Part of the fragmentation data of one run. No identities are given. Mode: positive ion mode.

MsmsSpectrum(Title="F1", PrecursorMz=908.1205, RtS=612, peaks=[
    (908.1258,100),
    (906.1467,15),
    (905.6550,19),
    (905.3712,5),
    (905.1346,21),
    (904.6055,9),
    (904.1235,8),
    (903.7319,5),
    (903.5900,8),
    (885.6224,6),
    (885.1185,6),
    (884.8842,4),
    (884.5817,9),
    (871.8527,5),
    (855.5967,5),
    (853.6415,5),
    (840.1096,6),
    (839.5427,5),
    (811.5076,6),
    (803.5673,5),
    (629.3945,7),
    (587.5398,4),
    (560.5391,4),
    (519.3425,5),
    (496.8471,4),
    (389.2589,4),
    (366.2308,5),
    (341.1845,4),
    (337.0956,6),
    (283.2721,6),
    (208.1050,4),
    (198.1118,4),
    (177.1231,9),
    (173.1156,5),
    (157.1225,13),
    (81.0334,5)
])

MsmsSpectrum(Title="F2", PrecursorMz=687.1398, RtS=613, peaks=[
    (687.1400,100),
    (685.4396,19),
    (685.1496,7),
    (684.8039,3),
    (684.4892,2),
    (680.4697,3),
    (679.4602,4),
    (677.4537,2),
    (667.4550,2),
    (621.4159,2),
    (563.3779,2),
    (505.3336,2),
    (467.3127,2),
    (438.2887,5),
    (389.2536,2),
    (331.2184,2),
    (306.2084,2),
    (305.8745,5),
    (286.8640,3),
    (267.1802,2),
    (247.8322,3),
    (244.1653,3),
    (233.1738,2),
    (215.1474,3),
    (186.1230,3),
    (175.1354,3),
    (157.1049,2),
    (117.0906,7),
    (99.0788,2),
    (87.0437,3),
    (81.0307,5)
])

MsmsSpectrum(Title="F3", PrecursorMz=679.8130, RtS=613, peaks=[
    (678.1249,3),
    (677.7963,5),
    (677.4549,17),
    (677.4122,15),
    (677.3497,2),
    (677.1247,17),
    (676.7934,15),
    (663.4523,4),
    (661.4506,2),
    (621.4142,3),
    (505.3360,3),
    (466.3016,3),
    (447.2992,6),
    (438.2905,3),
    (409.2702,3),
    (408.2598,2),
    (389.2546,2),
    (387.2326,3),
    (380.2450,2),
    (367.1399,3),
    (366.1411,20),
    (365.1376,100),
    (365.0815,3),
    (338.1089,8),
    (337.1057,42),
    (273.1848,3),
    (247.8318,2),
    (247.1673,2),
    (215.1465,2),
    (185.1190,2),
    (175.1346,2),
    (117.0916,4),
    (115.0735,2),
    (101.0984,3),
    (99.0811,2),
    (87.0430,4)
])

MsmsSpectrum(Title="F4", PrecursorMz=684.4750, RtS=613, peaks=[
    (679.4677,49),
    (621.4174,49),
    (564.3777,29),
    (563.3818,42),
    (554.3698,28),
    (505.3351,42),
    (487.3303,28),
    (467.8153,31),
    (467.3093,26),
    (447.2932,55),
    (445.2884,29),
    (438.2847,28),
    (389.2544,58),
    (371.2377,39),
    (366.1410,43),
    (365.1371,31),
    (325.2177,49),
    (306.2128,26),
    (305.8682,36),
    (273.1881,55),
    (267.1819,25),
    (247.8306,72),
    (233.1733,38),
    (215.1449,45),
    (186.1234,30),
    (175.1337,58),
    (157.1218,61),
    (117.0915,100),
    (99.0806,34),
    (87.0428,29)
])

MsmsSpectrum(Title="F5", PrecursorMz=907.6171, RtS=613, peaks=[
    (907.6202,100),
    (905.6404,15),
    (905.1450,33),
    (905.0509,4),
    (904.6978,8),
    (904.6021,7),
    (904.1599,9),
    (903.7263,5),
    (903.6317,15),
    (903.1298,12),
    (903.0828,9),
    (902.5562,4),
    (899.7548,5),
    (886.1168,4),
    (885.1169,13),
    (884.6083,10),
    (860.6140,5),
    (860.5500,4),
    (856.5926,8),
    (823.0862,4),
    (738.9946,4),
    (699.3759,4),
    (633.9784,4),
    (629.0969,4),
    (482.3201,4),
    (465.8060,5),
    (463.3152,5),
    (413.2885,6),
    (379.2754,6),
    (349.2812,4),
    (289.1571,6),
    (157.1216,8),
    (149.0568,4),
    (87.0440,4),
    (81.0293,6)
])

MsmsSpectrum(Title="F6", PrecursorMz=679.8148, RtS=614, peaks=[
    (678.1240,4),
    (677.7921,6),
    (677.4593,15),
    (677.4138,14),
    (677.1237,22),
    (676.7896,13),
    (663.4570,4),
    (621.4199,4),
    (603.4076,3),
    (525.3596,4),
    (505.3374,3),
    (467.3076,4),
    (447.2955,4),
    (438.2891,4),
    (409.2718,4),
    (389.2529,5),
    (367.1382,3),
    (366.1400,29),
    (365.1371,100),
    (365.0874,4),
    (338.1057,10),
    (337.1058,46),
    (273.1812,3),
    (267.1857,4),
    (248.1644,4),
    (244.1675,6),
    (233.1767,5),
    (215.1498,4),
    (186.1266,5),
    (175.1347,4),
    (157.1251,4),
    (137.1070,3),
    (117.0902,8),
    (99.0801,6),
    (87.0425,4),
    (81.0309,5)
])

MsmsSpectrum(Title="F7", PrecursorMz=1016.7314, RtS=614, peaks=[
    (1016.7314,100),
    (1015.2075,57),
    (1014.2759,21),
    (1013.7393,18),
    (1013.2446,10),
    (995.1661,16),
    (994.6788,22),
    (969.7038,10),
    (952.6636,9),
    (912.6224,12),
    (911.6315,33),
    (909.6152,14),
    (854.5905,10),
    (853.5923,14),
    (795.5417,16),
    (737.5145,12),
    (679.4565,24),
    (621.4235,17),
    (619.4103,12),
    (603.4059,12),
    (563.3738,16),
    (505.3411,14),
    (447.2869,16),
    (337.1051,13),
    (331.2072,9),
    (233.1733,13),
    (157.1222,10),
    (117.0891,27),
    (115.0738,9),
    (99.0791,13),
    (87.0435,33)
])

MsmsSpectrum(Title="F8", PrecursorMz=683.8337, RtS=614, peaks=[
    (679.4621,96),
    (621.4167,72),
    (563.3823,58),
    (554.3700,50),
    (525.8532,41),
    (525.3501,46),
    (505.3396,73),
    (496.3360,37),
    (467.3060,43),
    (447.2926,86),
    (438.2934,37),
    (389.2559,70),
    (380.7469,37),
    (366.1399,100),
    (365.1362,99),
    (337.1092,42),
    (331.2159,45),
    (325.2219,36),
    (313.1978,38),
    (305.8724,47),
    (267.1768,40),
    (247.8322,45),
    (233.1763,50),
    (186.1254,46),
    (175.1320,59),
    (117.0921,70),
    (99.0797,57),
    (87.0435,63),
    (81.0313,89)
])

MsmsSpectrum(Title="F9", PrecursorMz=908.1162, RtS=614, peaks=[
    (908.1227,100),
    (906.1468,17),
    (905.6468,30),
    (905.1369,22),
    (904.6308,6),
    (904.1441,10),
    (903.9630,4),
    (903.6254,8),
    (903.1229,3),
    (885.1140,12),
    (884.6191,9),
    (873.5842,8),
    (873.1366,3),
    (866.5891,5),
    (863.5643,4),
    (856.0974,4),
    (803.5355,4),
    (777.5333,3),
    (724.9908,4),
    (687.4637,5),
    (687.3398,4),
    (564.1678,4),
    (563.3989,6),
    (483.3031,4),
    (410.6983,3),
    (353.2329,6),
    (351.1635,4),
    (337.1103,4),
    (325.1540,4),
    (320.8568,5),
    (257.1575,4),
    (166.0945,3),
    (123.0834,4),
    (115.0753,3),
    (87.0385,5)
])

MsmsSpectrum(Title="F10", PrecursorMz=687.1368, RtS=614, peaks=[
    (687.1390,100),
    (685.4369,13),
    (685.1523,4),
    (684.8032,3),
    (684.4713,2),
    (679.7991,2),
    (679.4628,3),
    (621.4213,2),
    (563.3721,2),
    (525.3514,2),
    (505.3370,3),
    (496.3282,2),
    (467.3103,2),
    (447.2960,3),
    (438.2911,2),
    (409.2652,2),
    (389.2531,2),
    (380.2476,2),
    (325.2214,2),
    (305.8737,3),
    (267.1793,4),
    (233.1757,2),
    (215.1465,2),
    (186.1255,2),
    (175.1330,2),
    (157.1213,2),
    (117.0914,4),
    (115.0737,1),
    (101.0960,2),
    (99.0790,1),
    (87.0429,2),
    (81.0297,2)
])

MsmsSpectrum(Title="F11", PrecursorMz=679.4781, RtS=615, peaks=[
    (677.7897,10),
    (677.4575,15),
    (677.4094,15),
    (677.1252,18),
    (676.7847,22),
    (663.4500,4),
    (621.4188,5),
    (563.3741,5),
    (525.8445,3),
    (525.3393,3),
    (505.3357,4),
    (496.3366,4),
    (447.2920,3),
    (438.2904,3),
    (409.2704,4),
    (389.2566,6),
    (367.1469,5),
    (366.1389,23),
    (365.1365,100),
    (351.2303,4),
    (338.1099,7),
    (337.1048,48),
    (331.2106,7),
    (325.2197,4),
    (305.8757,3),
    (267.1749,4),
    (247.8314,9),
    (244.1689,3),
    (233.1742,5),
    (186.1235,3),
    (175.1347,3),
    (117.0915,10),
    (108.0862,4),
    (99.0799,8),
    (87.0438,5),
    (81.0311,8)
])

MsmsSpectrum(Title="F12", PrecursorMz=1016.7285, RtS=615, peaks=[
    (1016.7297,100),
    (1015.2045,74),
    (1014.2523,8),
    (1013.7344,12),
    (1013.2228,17),
    (1012.6925,7),
    (995.6959,8),
    (995.1843,17),
    (994.6871,17),
    (970.6728,9),
    (969.6992,8),
    (965.6529,8),
    (912.6146,10),
    (854.5850,9),
    (853.5915,23),
    (796.5419,11),
    (795.5453,20),
    (737.5132,29),
    (680.4756,10),
    (679.4594,23),
    (622.4183,16),
    (621.4186,15),
    (619.4235,8),
    (563.3823,16),
    (505.3452,9),
    (447.2959,19),
    (337.1059,8),
    (175.1318,15),
    (157.1238,12),
    (117.0907,18),
    (99.0789,9),
    (87.0441,43),
    (81.0311,17)
])

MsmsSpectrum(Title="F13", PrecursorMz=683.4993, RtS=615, peaks=[
    (680.4723,30),
    (679.4655,75),
    (621.4222,57),
    (563.3720,51),
    (525.3494,40),
    (505.3378,41),
    (496.3339,30),
    (467.3081,42),
    (447.2963,61),
    (438.7942,28),
    (438.2900,41),
    (409.2691,60),
    (389.2507,54),
    (380.7511,26),
    (371.2419,36),
    (366.1420,100),
    (365.1363,83),
    (363.9099,32),
    (344.9012,44),
    (338.1085,48),
    (337.1058,46),
    (325.2222,27),
    (305.8715,42),
    (273.1864,49),
    (247.8321,48),
    (186.1241,35),
    (175.1330,41),
    (157.1223,26),
    (117.0911,75),
    (99.0804,32),
    (87.0451,38),
    (81.0309,33)
])

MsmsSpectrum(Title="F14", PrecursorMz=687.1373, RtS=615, peaks=[
    (687.1392,100),
    (685.4375,37),
    (685.1519,4),
    (684.8060,1),
    (684.4742,2),
    (679.8053,1),
    (679.4637,2),
    (621.4219,2),
    (563.3741,1),
    (505.3372,1),
    (496.3319,1),
    (467.8131,2),
    (467.3101,2),
    (447.2940,2),
    (438.2861,2),
    (409.2682,2),
    (389.2513,2),
    (380.2448,1),
    (363.9174,1),
    (325.2217,2),
    (305.8745,2),
    (273.1845,1),
    (267.1771,3),
    (247.8307,2),
    (244.1661,2),
    (233.1748,2),
    (215.1439,2),
    (186.1253,2),
    (175.1348,2),
    (157.1234,2),
    (117.0909,3),
    (101.0959,1),
    (99.0797,2),
    (87.0436,2),
    (81.0312,2)
])

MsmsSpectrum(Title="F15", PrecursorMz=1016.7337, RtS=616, peaks=[
    (1016.7313,100),
    (1015.2095,59),
    (1014.7497,7),
    (1014.2551,18),
    (1013.7431,25),
    (995.6799,19),
    (995.1877,18),
    (994.6794,15),
    (969.6708,22),
    (912.6348,8),
    (911.6248,18),
    (854.5917,8),
    (853.5938,11),
    (796.5497,7),
    (795.5461,23),
    (737.4990,28),
    (680.4603,18),
    (679.4630,20),
    (661.4548,8),
    (622.4207,10),
    (621.4166,20),
    (563.3732,12),
    (505.3298,18),
    (503.3263,8),
    (447.2927,15),
    (389.2494,7),
    (331.2108,10),
    (273.1858,11),
    (261.1718,8),
    (255.1582,9),
    (233.1764,13),
    (186.1266,7),
    (175.1313,14),
    (117.0928,16),
    (99.0816,11),
    (87.0435,67)
])

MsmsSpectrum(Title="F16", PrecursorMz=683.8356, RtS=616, peaks=[
    (680.4727,47),
    (679.4678,100),
    (664.4584,59),
    (663.4574,80),
    (621.4247,87),
    (563.3788,66),
    (551.3260,83),
    (545.3746,44),
    (505.3373,66),
    (496.3310,58),
    (495.2664,72),
    (467.3094,54),
    (447.2900,79),
    (439.2047,69),
    (438.2894,45),
    (429.2805,48),
    (389.2503,65),
    (380.2421,46),
    (366.1412,57),
    (365.1366,64),
    (331.2093,44),
    (325.2163,49),
    (305.8727,73),
    (267.1778,59),
    (247.8319,51),
    (244.1671,49),
    (186.1241,45),
    (175.1327,59),
    (157.1246,41),
    (117.0900,95),
    (99.0800,49),
    (87.0426,54),
    (81.0293,46)
])

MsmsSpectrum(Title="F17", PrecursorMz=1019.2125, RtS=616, peaks=[
    (1019.2112,100),
    (1017.6873,25),
    (1017.5545,1),
    (1017.2329,7),
    (1016.7335,11),
    (1016.6360,1),
    (1016.2274,10),
    (1015.7141,6),
    (1015.2068,4),
    (1014.7592,1),
    (995.6804,2),
    (995.2003,2),
    (994.6916,1),
    (971.6744,1),
    (969.6600,1),
    (912.6417,1),
    (911.6214,1),
    (854.5897,1),
    (853.5884,2),
    (795.5523,3),
    (738.5112,1),
    (737.5037,2),
    (680.4743,1),
    (679.4575,2),
    (622.4181,1),
    (621.4163,3),
    (563.3771,2),
    (505.3416,2),
    (447.2973,1),
    (389.2526,2),
    (355.2772,1),
    (313.2009,1),
    (175.1358,1),
    (157.1239,1),
    (117.0909,2),
    (87.0430,3)
])

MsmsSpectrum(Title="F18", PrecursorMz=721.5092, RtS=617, peaks=[
    (721.5107,17),
    (719.8177,1),
    (719.4853,2),
    (686.4439,9),
    (685.4370,100),
    (665.4579,2),
    (664.4600,6),
    (663.4525,17),
    (663.3727,1),
    (608.3989,4),
    (607.3950,7),
    (552.3299,3),
    (551.3293,5),
    (551.2653,1),
    (496.2747,2),
    (495.2675,9),
    (440.2140,2),
    (439.2042,6),
    (384.1439,1),
    (383.1421,3),
    (327.0850,1),
    (251.0448,1)
])

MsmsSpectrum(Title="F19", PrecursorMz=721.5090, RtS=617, peaks=[
    (721.5082,15),
    (719.5064,1),
    (686.4383,10),
    (685.4375,100),
    (685.3213,2),
    (665.4596,2),
    (664.4623,6),
    (663.4586,18),
    (609.4031,1),
    (608.3928,3),
    (607.3930,9),
    (553.3297,1),
    (552.3352,3),
    (551.3328,9),
    (496.2702,4),
    (495.2697,14),
    (440.2142,3),
    (439.2065,8),
    (384.1479,1),
    (383.1422,5),
    (327.0795,4),
    (251.0479,2)
])

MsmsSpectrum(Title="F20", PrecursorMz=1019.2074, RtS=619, peaks=[
    (1019.2089,100),
    (1017.6788,13),
    (1017.2282,7),
    (1016.7285,12),
    (1016.6353,1),
    (1016.2256,11),
    (1015.7025,2),
    (1015.2119,2),
    (995.1781,1),
    (969.6705,1),
    (912.6318,1),
    (911.6274,1),
    (854.5915,1),
    (853.5800,2),
    (796.5414,1),
    (795.5399,3),
    (738.5031,1),
    (737.4951,2),
    (685.4399,1),
    (679.4553,2),
    (621.4172,1),
    (564.3787,1),
    (563.3760,2),
    (561.3580,1),
    (505.3310,1),
    (487.3234,1),
    (447.2909,1),
    (313.2002,1),
    (186.1245,1),
    (175.1358,1),
    (157.1193,1),
    (157.1036,1),
    (117.0904,1),
    (101.0967,1),
    (99.0792,1),
    (87.0440,1)
])

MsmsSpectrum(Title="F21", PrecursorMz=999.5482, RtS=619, peaks=[
    (999.5441,2),
    (996.7106,1),
    (687.4387,3),
    (686.4406,7),
    (685.4346,21),
    (339.1075,4),
    (338.1064,20),
    (337.1041,100)
])

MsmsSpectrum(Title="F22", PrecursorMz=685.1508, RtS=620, peaks=[
    (685.1521,100),
    (680.4689,20),
    (679.8165,41),
    (679.4645,64),
    (664.4513,24),
    (621.4166,39),
    (563.3773,28),
    (525.3517,21),
    (505.3351,39),
    (496.3292,32),
    (467.8152,19),
    (467.3124,32),
    (447.2926,30),
    (409.2687,21),
    (389.2531,30),
    (344.9034,26),
    (325.2198,39),
    (305.8742,35),
    (273.1877,29),
    (267.1759,44),
    (248.1668,22),
    (247.8297,41),
    (244.1651,19),
    (233.1746,28),
    (215.1437,32),
    (186.1255,23),
    (175.1330,24),
    (157.1223,21),
    (117.0909,43),
    (101.0952,26),
    (99.0800,27),
    (81.0306,21)
])

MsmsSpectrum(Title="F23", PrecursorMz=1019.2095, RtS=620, peaks=[
    (1019.2104,100),
    (1017.6855,9),
    (1017.5708,1),
    (1017.2319,8),
    (1016.7311,10),
    (1016.2304,13),
    (1015.7103,3),
    (1015.2081,2),
    (1014.7587,1),
    (995.6847,1),
    (970.6724,1),
    (969.6775,1),
    (912.6422,1),
    (911.6303,2),
    (854.5897,1),
    (853.5847,2),
    (796.5476,1),
    (795.5422,2),
    (738.5046,1),
    (737.5037,2),
    (680.4667,1),
    (679.4632,2),
    (622.4169,1),
    (621.4155,2),
    (563.3777,2),
    (506.3369,1),
    (505.3359,1),
    (448.2959,1),
    (447.2975,1),
    (389.2603,1),
    (331.2057,1),
    (233.1779,1),
    (117.0900,1),
    (99.0785,1),
    (87.0430,2),
    (81.0303,1)
])

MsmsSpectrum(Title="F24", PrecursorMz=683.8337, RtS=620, peaks=[
    (680.4664,35),
    (679.4615,100),
    (664.4567,77),
    (663.4537,78),
    (622.4189,34),
    (621.4166,83),
    (607.3876,50),
    (563.3794,60),
    (551.3248,52),
    (525.3478,35),
    (505.3341,64),
    (496.3308,40),
    (495.2669,59),
    (467.3091,38),
    (447.2934,84),
    (439.2052,44),
    (438.2887,64),
    (409.7703,33),
    (409.2672,62),
    (389.2531,70),
    (380.2479,38),
    (325.2213,39),
    (305.8708,54),
    (273.1882,48),
    (267.1772,66),
    (247.8297,38),
    (244.1666,34),
    (215.1452,38),
    (186.1238,43),
    (175.1340,41),
    (117.0912,76),
    (99.0786,65),
    (87.0422,41)
])

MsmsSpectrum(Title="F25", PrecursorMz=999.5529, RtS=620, peaks=[
    (999.5458,1),
    (997.7011,1),
    (996.6976,2),
    (687.4445,2),
    (686.4382,7),
    (685.4347,17),
    (685.3579,1),
    (339.1086,2),
    (338.1082,17),
    (337.1039,100),
    (117.0862,1)
])

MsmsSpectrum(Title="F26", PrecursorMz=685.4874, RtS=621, peaks=[
    (680.4689,41),
    (680.1492,36),
    (679.4587,89),
    (621.4144,76),
    (563.3760,57),
    (525.3533,53),
    (505.3358,45),
    (496.3330,54),
    (467.3092,50),
    (447.2926,60),
    (438.7924,40),
    (438.2872,66),
    (409.2652,51),
    (389.2541,50),
    (325.2219,53),
    (306.2080,44),
    (305.8728,87),
    (286.8597,39),
    (273.1862,50),
    (267.1771,81),
    (248.1642,36),
    (247.8317,100),
    (244.1669,47),
    (233.1739,61),
    (215.1465,60),
    (186.1233,55),
    (175.1338,51),
    (157.1215,53),
    (117.0909,68),
    (101.0959,47),
    (99.0797,73)
])

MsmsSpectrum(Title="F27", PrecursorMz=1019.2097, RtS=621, peaks=[
    (1019.2112,100),
    (1017.6854,9),
    (1017.2371,6),
    (1016.7314,10),
    (1016.2306,9),
    (1015.7051,1),
    (1015.2100,2),
    (995.1882,1),
    (994.6936,1),
    (969.6867,1),
    (912.6226,1),
    (911.6423,1),
    (854.5808,1),
    (853.5835,2),
    (796.5475,1),
    (795.5399,2),
    (739.5073,1),
    (738.5004,1),
    (737.5004,3),
    (737.4456,1),
    (680.4686,1),
    (679.4599,2),
    (622.4174,1),
    (621.4187,2),
    (563.3783,1),
    (506.3355,1),
    (505.3373,1),
    (447.2943,1),
    (389.2505,1),
    (175.1337,1),
    (157.1213,1),
    (117.0904,1),
    (99.0803,1),
    (87.0432,1),
    (81.0287,1)
])

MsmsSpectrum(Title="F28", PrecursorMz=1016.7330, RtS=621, peaks=[
    (1016.7366,100),
    (1015.2134,17),
    (1013.7548,16),
    (995.1811,19),
    (994.6750,11),
    (971.6860,8),
    (970.6696,7),
    (969.6775,22),
    (912.6370,10),
    (911.6282,35),
    (854.5912,16),
    (853.5858,29),
    (796.5532,14),
    (795.5482,43),
    (738.5028,21),
    (737.4994,50),
    (735.4949,8),
    (680.4536,12),
    (679.4633,40),
    (622.4249,15),
    (621.4157,36),
    (621.3692,8),
    (603.4150,13),
    (564.3806,11),
    (563.3735,14),
    (505.3362,17),
    (447.2905,20),
    (389.2567,12),
    (331.2057,9),
    (233.1746,9),
    (175.1326,16),
    (157.1239,13),
    (117.0900,18),
    (99.0791,15),
    (87.0429,20)
])

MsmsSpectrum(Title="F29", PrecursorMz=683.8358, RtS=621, peaks=[
    (680.4624,43),
    (679.4633,96),
    (664.4537,37),
    (663.4551,59),
    (621.4166,78),
    (563.3770,68),
    (525.3489,39),
    (505.3343,67),
    (496.8355,32),
    (496.3306,58),
    (495.2715,42),
    (467.8091,32),
    (467.3099,61),
    (447.2942,100),
    (438.2896,52),
    (409.2671,56),
    (389.2515,68),
    (380.2455,34),
    (366.1407,42),
    (351.2242,32),
    (313.2001,33),
    (306.2069,44),
    (305.8737,54),
    (286.8613,34),
    (273.1853,33),
    (267.1766,45),
    (247.8305,39),
    (244.1640,43),
    (233.1755,36),
    (175.1340,50),
    (157.1229,36),
    (117.0911,58),
    (99.0804,49),
    (81.0313,46)
])

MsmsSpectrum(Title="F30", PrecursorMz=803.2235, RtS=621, peaks=[
    (803.2200,100),
    (801.6292,3),
    (801.5674,24),
    (801.2254,14),
    (800.8979,11),
    (800.5464,11),
    (800.2518,5),
    (799.5590,7),
    (795.5605,3),
    (737.5118,4),
    (687.1471,3),
    (679.4561,3),
    (505.3449,4),
    (447.2895,3),
    (438.2824,3),
    (389.2455,3),
    (383.2620,3),
    (348.8756,3),
    (344.8987,6),
    (337.1135,3),
    (215.1432,3),
    (203.1277,4),
    (175.1310,4),
    (137.1082,3),
    (117.0868,3),
    (101.0978,3),
    (87.0462,9),
    (81.0698,3),
    (81.0291,3)
])

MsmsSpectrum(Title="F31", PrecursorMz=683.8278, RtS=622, peaks=[
    (680.4666,47),
    (679.4617,100),
    (664.4561,46),
    (663.4553,41),
    (621.4169,43),
    (563.3808,64),
    (505.3350,62),
    (496.3302,44),
    (495.2678,34),
    (467.8140,35),
    (467.3103,53),
    (447.2929,85),
    (438.7922,27),
    (438.2860,63),
    (409.7702,29),
    (409.2664,59),
    (389.2545,38),
    (380.2427,35),
    (305.8722,48),
    (273.1880,28),
    (267.1765,41),
    (247.8318,44),
    (244.1678,27),
    (233.1739,42),
    (215.1485,44),
    (186.1234,36),
    (175.1333,50),
    (117.0904,47),
    (99.0790,43),
    (81.0306,29)
])

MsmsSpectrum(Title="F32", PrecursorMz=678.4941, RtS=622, peaks=[
    (664.4609,11),
    (663.4540,31),
    (621.4186,8),
    (607.3879,10),
    (563.3724,11),
    (551.3282,14),
    (505.3332,8),
    (496.3294,12),
    (496.2633,6),
    (495.2682,18),
    (467.3130,16),
    (447.2971,13),
    (439.2026,13),
    (438.2874,23),
    (409.7702,7),
    (409.2680,15),
    (389.2500,11),
    (383.1419,7),
    (380.2448,9),
    (366.1388,19),
    (365.1348,100),
    (337.1053,45),
    (331.2266,9),
    (286.8567,7),
    (273.1890,9),
    (267.1793,12),
    (247.8316,15),
    (244.1668,9),
    (233.1752,10),
    (215.1489,13),
    (186.1239,13),
    (175.1316,11),
    (157.1204,7),
    (117.0908,8),
    (115.0749,6),
    (99.0794,11)
])

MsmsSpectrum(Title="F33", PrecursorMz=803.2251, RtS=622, peaks=[
    (803.2220,100),
    (801.5686,23),
    (801.2317,20),
    (800.9183,6),
    (800.8691,6),
    (800.5601,10),
    (800.2405,5),
    (800.0912,4),
    (795.5708,4),
    (787.5273,5),
    (737.5379,5),
    (737.4944,5),
    (687.4827,8),
    (687.1375,9),
    (583.3931,4),
    (525.3445,4),
    (496.3366,4),
    (447.2872,5),
    (389.2674,6),
    (315.1917,4),
    (175.1339,4),
    (157.1198,4),
    (117.0901,7),
    (115.0757,10),
    (99.0813,4),
    (87.0459,9)
])

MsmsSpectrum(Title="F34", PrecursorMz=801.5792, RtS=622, peaks=[
    (801.5734,100),
    (800.0352,25),
    (799.9147,76),
    (799.5883,48),
    (799.5101,49),
    (798.5872,30),
    (797.6785,32),
    (780.6532,30),
    (737.5084,37),
    (698.1143,30),
    (687.8026,44),
    (687.4567,59),
    (686.8224,42),
    (670.9596,27),
    (621.4125,35),
    (583.4103,52),
    (467.3173,36),
    (447.2877,27),
    (445.2780,25),
    (409.2765,38),
    (408.2601,36),
    (309.2244,26),
    (244.1658,27),
    (233.1781,32),
    (229.1435,41),
    (186.1251,28),
    (158.9625,31),
    (157.1044,28),
    (138.1099,27),
    (99.0836,25),
    (87.0444,53)
])

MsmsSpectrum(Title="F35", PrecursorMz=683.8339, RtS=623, peaks=[
    (680.4620,36),
    (679.4655,100),
    (664.4553,30),
    (621.4169,93),
    (564.3828,31),
    (563.3797,91),
    (554.3724,40),
    (525.3497,44),
    (505.3356,83),
    (496.3299,42),
    (467.8113,37),
    (467.3134,61),
    (447.2904,98),
    (438.2867,75),
    (409.7715,32),
    (409.2686,46),
    (389.2542,72),
    (380.2463,41),
    (366.1388,34),
    (365.1364,38),
    (331.2126,37),
    (325.2210,63),
    (305.8715,55),
    (267.1799,46),
    (247.8317,64),
    (186.1268,39),
    (175.1328,52),
    (117.0913,52),
    (99.0806,31)
])

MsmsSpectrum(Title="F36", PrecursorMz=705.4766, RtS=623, peaks=[
    (705.4716,51),
    (703.8197,7),
    (703.4894,4),
    (703.0195,4),
    (702.7967,4),
    (702.4064,4),
    (687.8101,4),
    (687.4711,22),
    (687.1359,35),
    (686.8060,23),
    (647.7802,4),
    (503.3145,4),
    (445.2773,4),
    (380.7481,3),
    (379.2467,3),
    (367.1395,4),
    (366.1384,12),
    (365.1368,100),
    (314.9605,3),
    (283.2699,3),
    (243.1538,4),
    (228.1539,3),
    (207.1324,3),
    (157.1218,4),
    (87.0432,3),
    (81.0311,4)
])

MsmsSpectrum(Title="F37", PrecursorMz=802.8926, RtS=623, peaks=[
    (802.8832,100),
    (801.2350,19),
    (800.8965,13),
    (800.5516,14),
    (799.6207,7),
    (795.5322,5),
    (783.8601,4),
    (687.0984,3),
    (686.7853,6),
    (680.4501,3),
    (661.4456,4),
    (564.3781,3),
    (554.3691,6),
    (553.3617,4),
    (496.8483,4),
    (496.3279,6),
    (467.3095,4),
    (447.3251,4),
    (447.2919,4),
    (438.2735,3),
    (389.2526,6),
    (267.1804,4),
    (175.1322,9),
    (157.1198,4),
    (145.0892,3),
    (117.0922,5),
    (99.0789,4),
    (87.0425,5)
])

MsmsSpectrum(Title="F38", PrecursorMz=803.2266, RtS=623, peaks=[
    (803.2234,100),
    (801.5705,26),
    (801.2314,26),
    (800.8865,11),
    (800.5522,7),
    (799.6072,3),
    (799.5397,5),
    (796.5608,4),
    (737.5017,4),
    (687.4688,4),
    (686.8027,3),
    (645.7556,3),
    (583.8954,3),
    (563.3795,3),
    (554.3693,3),
    (505.3326,3),
    (496.3292,3),
    (467.8044,3),
    (467.3121,4),
    (447.2847,3),
    (429.2874,3),
    (402.9428,3),
    (345.2394,3),
    (233.1758,5),
    (203.1270,4),
    (117.0907,5),
    (99.0798,4),
    (87.0437,4)
])

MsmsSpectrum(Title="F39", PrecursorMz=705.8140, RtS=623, peaks=[
    (705.8135,64),
    (704.1670,11),
    (703.8246,5),
    (703.4919,4),
    (699.1617,3),
    (687.8107,7),
    (687.5964,3),
    (687.4734,20),
    (687.1406,30),
    (686.8050,29),
    (679.4604,3),
    (565.2930,3),
    (505.3218,3),
    (438.7906,3),
    (438.7578,3),
    (387.2272,3),
    (366.1388,15),
    (365.1362,100),
    (365.0755,5),
    (351.2292,4),
    (311.7292,3),
    (306.2137,3),
    (273.1899,4),
    (272.1743,3),
    (267.8520,4),
    (264.1854,4),
    (255.1532,3),
    (117.0898,9),
    (87.0432,5)
])

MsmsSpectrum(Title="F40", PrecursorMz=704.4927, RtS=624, peaks=[
    (704.4849,18),
    (702.5268,8),
    (702.4818,12),
    (700.9754,5),
    (687.8129,4),
    (687.4828,6),
    (687.1345,15),
    (686.8074,25),
    (679.4636,5),
    (677.4472,6),
    (641.4293,5),
    (505.3400,4),
    (503.3295,5),
    (487.3187,7),
    (437.2767,5),
    (409.2736,5),
    (387.2236,8),
    (366.1387,29),
    (365.1377,100),
    (337.1127,5),
    (233.1738,6),
    (117.0906,5),
    (115.0737,5)
])

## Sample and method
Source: Homo sapiens
Instrument: maXis
Study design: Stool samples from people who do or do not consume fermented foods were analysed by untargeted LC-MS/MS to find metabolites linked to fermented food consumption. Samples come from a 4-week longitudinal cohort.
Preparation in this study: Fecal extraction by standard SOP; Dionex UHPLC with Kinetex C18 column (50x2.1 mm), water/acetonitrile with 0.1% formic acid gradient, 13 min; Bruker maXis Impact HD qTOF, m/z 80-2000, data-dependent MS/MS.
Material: feces
Title: Danone fermentation study
